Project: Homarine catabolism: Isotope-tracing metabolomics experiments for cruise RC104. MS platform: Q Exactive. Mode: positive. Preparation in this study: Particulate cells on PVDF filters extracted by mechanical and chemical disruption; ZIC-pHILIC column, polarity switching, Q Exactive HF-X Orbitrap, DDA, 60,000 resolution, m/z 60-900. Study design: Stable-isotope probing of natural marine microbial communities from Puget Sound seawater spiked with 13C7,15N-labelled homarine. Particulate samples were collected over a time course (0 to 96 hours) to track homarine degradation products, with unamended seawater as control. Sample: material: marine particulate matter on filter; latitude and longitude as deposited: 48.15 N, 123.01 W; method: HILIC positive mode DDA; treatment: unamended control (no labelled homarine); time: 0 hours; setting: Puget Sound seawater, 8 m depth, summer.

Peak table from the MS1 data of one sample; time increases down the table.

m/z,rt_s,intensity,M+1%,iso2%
146.081,693,2.0e4,-,-
416.978,693,1.0e4,-,-
223.050,693,8.5e3,-,-
142.123,693,8.3e3,-,-
164.106,693,6.6e3,-,-
123.065,695,1.2e4,-,-
346.987,695,1.0e4,-,-
216.123,695,9.3e3,-,-
236.074,695,9.1e3,-,-
558.917,695,8.3e3,-,-
181.994,695,7.1e3,-,-
430.958,695,6.7e3,-,-
204.123,696,3.9e4,-,-
125.047,696,1.3e4,-,-
145.985,696,1.1e4,-,-
227.018,698,4.1e4,-,-
95.049,698,3.1e4,-,-
101.071,698,2.4e4,-,-
544.937,698,1.6e4,-,-
319.115,698,1.3e4,-,-
173.092,698,1.1e4,-,-
275.091,698,1.1e4,-,-
99.988,698,1.0e4,-,-
240.142,698,9.9e3,-,-
286.985,698,7.8e3,-,-
210.058,698,7.8e3,-,-
134.096,698,7.0e3,-,-
83.038,699,1.2e4,-,-
375.116,699,7.8e3,-,-
542.940,701,2.1e4,-,-
498.950,701,1.7e4,50,-
210.072,701,1.3e4,-,-
171.076,701,1.3e4,-,-
123.027,701,1.1e4,-,-
234.133,701,7.4e3,-,-
409.984,701,7.0e3,-,-
219.989,702,2.8e4,-,-
140.067,702,2.1e4,-,-
438.997,702,2.0e4,-,-
71.069,702,1.0e4,-,-
102.055,702,8.8e3,-,-
212.938,702,7.6e3,-,-
131.053,703,2.4e4,-,-
418.951,703,1.2e4,-,-
123.016,703,1.2e4,-,-
301.952,703,9.1e3,-,-
164.981,703,8.2e3,-,-
452.927,703,7.6e3,-,-
254.965,703,7.4e3,-,-
222.057,705,1.0e4,-,-
184.181,705,8.5e3,-,-
95.546,706,2.3e4,-,-
543.941,706,1.3e4,-,-
128.118,706,1.0e4,-,-
74.531,706,8.1e3,-,-
169.047,706,7.0e3,-,-
82.066,706,6.6e3,-,-
396.970,708,4.0e4,-,-
648.884,708,1.1e4,-,-
224.987,708,8.5e3,-,-
146.092,709,4.1e4,-,-
102.536,709,1.9e4,-,-
195.098,709,1.5e4,-,-
311.966,709,1.3e4,-,-
353.981,709,1.2e4,-,-
280.999,709,1.0e4,-,-
225.984,709,9.0e3,-,-
324.968,709,8.1e3,-,-
242.996,709,8.0e3,-,-
143.066,709,7.2e3,-,-
201.039,710,3.9e4,-,-
97.065,710,3.0e4,-,-
133.061,710,2.7e4,-,-
115.076,710,2.7e4,-,-
352.980,710,2.3e4,-,-
215.087,710,1.4e4,-,-
491.223,710,1.2e4,-,-
209.052,710,1.2e4,-,-
73.065,710,1.1e4,-,-
236.124,710,1.0e4,-,-
138.055,710,9.9e3,-,-
94.053,710,9.3e3,-,-
236.953,710,9.3e3,-,-
286.212,710,8.8e3,-,-
200.045,710,7.2e3,-,-
123.394,711,1.5e4,-,-
68.050,711,1.4e4,-,-
525.893,711,1.4e4,-,-
304.248,711,9.2e3,-,-
273.126,711,8.6e3,-,-
426.948,711,7.6e3,-,-
267.976,713,2.5e4,-,-
88.040,713,2.3e4,-,-
396.394,713,1.3e4,-,-
133.099,713,6.7e3,-,-
145.133,714,1.3e4,-,-
454.960,714,1.0e4,-,-
649.881,714,9.7e3,-,-
114.103,714,9.0e3,-,-
89.060,714,8.5e3,-,-
329.964,716,1.2e4,-,-
183.032,716,1.1e4,-,-
186.036,716,1.0e4,-,-
93.022,716,8.8e3,-,-
348.070,717,2.0e4,-,-
160.012,717,1.4e4,-,-
133.063,717,1.0e4,-,-
190.071,717,8.4e3,-,-
181.994,717,8.2e3,-,-
373.280,717,8.0e3,-,-
626.909,717,7.8e3,-,-
415.981,718,1.3e4,-,-
384.402,718,1.0e4,-,-
186.185,718,9.9e3,-,-
186.944,718,9.4e3,-,-
128.071,718,9.0e3,-,-
413.996,718,8.0e3,-,-
294.979,718,7.9e3,-,-
65.027,718,7.1e3,-,-
353.980,718,6.7e3,-,-
266.123,720,1.3e4,-,-
524.896,720,1.1e4,-,-
137.056,720,1.1e4,-,-
97.040,720,9.8e3,-,-
101.035,720,8.7e3,-,-
192.175,720,8.6e3,-,-
390.939,720,8.2e3,-,-
261.143,720,8.1e3,-,-
158.154,721,1.1e4,-,-
87.056,721,9.3e3,-,-
159.017,721,7.8e3,-,-
558.917,721,7.2e3,-,-
642.887,723,7.6e3,-,-
255.962,723,7.5e3,-,-
170.027,723,6.7e3,-,-
132.966,724,1.1e4,-,-
117.114,724,1.0e4,-,-
109.101,724,9.7e3,-,-
365.105,724,9.4e3,-,-
241.023,724,7.0e3,-,-
360.150,725,3.8e4,-,-
87.045,725,2.8e4,-,-
167.043,725,1.1e4,-,-
155.093,725,1.1e4,-,-
253.952,725,8.7e3,-,-
663.860,725,8.2e3,-,-
91.543,725,7.8e3,-,-
229.199,725,7.4e3,-,-
95.050,727,3.2e4,-,-
136.062,727,2.2e4,-,-
352.259,727,1.1e4,-,-
283.954,727,8.2e3,-,-
434.929,727,7.9e3,-,-
75.094,727,7.3e3,-,-
669.865,727,6.6e3,-,-
106.051,728,3.7e4,-,-
284.196,728,3.4e4,-,-
279.001,728,1.7e4,-,-
240.142,728,9.0e3,-,-
436.342,728,7.8e3,-,-
238.032,728,7.0e3,-,-
212.938,728,6.7e3,-,-
279.059,730,1.4e4,-,-
178.122,730,1.1e4,-,-
114.104,730,9.4e3,-,-
101.060,730,6.9e3,-,-
195.122,730,6.7e3,-,-
115.557,731,2.5e4,-,-
229.067,731,1.6e4,-,-
254.080,731,1.2e4,-,-
350.053,731,9.1e3,-,-
184.037,731,8.2e3,-,-
226.024,731,8.0e3,-,-
233.038,733,3.3e4,-,-
336.052,733,1.1e4,-,-
128.071,733,8.7e3,-,-
238.052,733,8.2e3,-,-
112.062,733,8.0e3,-,-
292.062,734,2.8e4,-,-
291.028,734,2.0e4,-,-
242.996,734,9.0e3,-,-
149.058,734,6.5e3,-,-
227.034,736,3.0e4,-,-
142.048,736,1.9e4,-,-
132.065,736,1.5e4,-,-
213.054,736,9.7e3,-,-
82.053,736,9.2e3,-,-
117.102,736,9.2e3,-,-
198.128,736,9.2e3,-,-
174.076,736,9.0e3,-,-
188.067,736,8.8e3,-,-
115.964,736,8.0e3,-,-
307.006,736,7.3e3,-,-
165.030,736,7.0e3,-,-
180.062,737,2.4e4,-,-
117.066,737,1.3e4,-,-
184.181,737,9.0e3,-,-
142.123,737,8.8e3,-,-
107.061,737,8.6e3,-,-
317.083,737,7.8e3,-,-
